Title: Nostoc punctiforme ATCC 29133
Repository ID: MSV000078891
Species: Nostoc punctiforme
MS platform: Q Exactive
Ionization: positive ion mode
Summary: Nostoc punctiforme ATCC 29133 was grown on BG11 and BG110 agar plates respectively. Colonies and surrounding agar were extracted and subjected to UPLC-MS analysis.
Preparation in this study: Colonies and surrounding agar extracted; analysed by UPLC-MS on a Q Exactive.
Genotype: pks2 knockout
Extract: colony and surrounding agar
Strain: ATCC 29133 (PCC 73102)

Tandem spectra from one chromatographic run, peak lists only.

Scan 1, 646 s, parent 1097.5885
130.0866 27; 279.1703 33; 535.3245 39; 563.3190 89; 650.3506 44; 698.3870 50
726.3821 100; 727.3848 32; 785.4185 32; 813.4142 60

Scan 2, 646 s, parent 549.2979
84.0815 5; 86.0971 9; 128.1073 29; 130.0865 100; 131.0900 6; 136.0759 23
156.1021 18; 243.1340 4; 279.1704 8; 293.1496 5

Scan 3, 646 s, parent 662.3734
72.0816 5; 505.3006 9; 531.2795 100; 532.2822 27; 662.3738 33

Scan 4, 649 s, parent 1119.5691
86.0974 1; 92.0413 4; 543.2808 6; 544.2828 1; 599.2819 25; 600.2880 4
962.5009 3; 1087.5406 1; 1089.5563 1; 1119.5718 100

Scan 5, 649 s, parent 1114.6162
563.3206 70; 650.3536 38; 698.3898 52; 726.3828 100; 727.3865 34; 785.4225 36
795.4033 44; 813.4129 71; 814.4206 30; 968.5068 35

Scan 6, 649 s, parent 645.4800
92.0477 15; 102.0920 91; 123.1176 20; 202.1076 9; 334.7287 9; 340.3204 87
341.3244 10; 399.2095 9; 485.2840 9; 645.4731 100

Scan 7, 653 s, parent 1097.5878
279.1703 38; 535.3257 34; 563.3193 64; 650.3496 34; 698.3871 41; 726.3829 100
727.3846 31; 785.4218 27; 795.4063 27; 813.4133 55

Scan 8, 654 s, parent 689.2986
72.0816 4; 86.0973 8; 92.0406 10; 94.9730 4; 234.9423 5; 249.8736 5
374.1603 4; 388.6957 4; 454.2169 5; 689.3000 100

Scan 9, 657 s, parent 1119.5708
92.0486 11; 345.2638 3; 369.9143 3; 412.3254 3; 439.7923 3; 532.5295 3
599.2806 26; 884.6968 3; 1087.5519 4; 1119.5718 100

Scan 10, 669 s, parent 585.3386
123.1172 29; 202.1075 16; 216.1233 12; 324.2170 14; 331.1868 7; 371.2177 100
372.2212 19; 397.2333 5; 585.3396 27

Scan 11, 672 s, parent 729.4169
100.0764 10; 107.9676 4; 123.1172 28; 159.0661 5; 202.1078 18; 232.1187 46
356.2299 4; 515.2974 100; 516.3003 25; 729.4161 25

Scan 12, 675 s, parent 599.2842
257.1288 4; 279.1106 100; 280.1139 15; 297.1212 61; 298.1246 9; 311.1369 77
312.1400 14
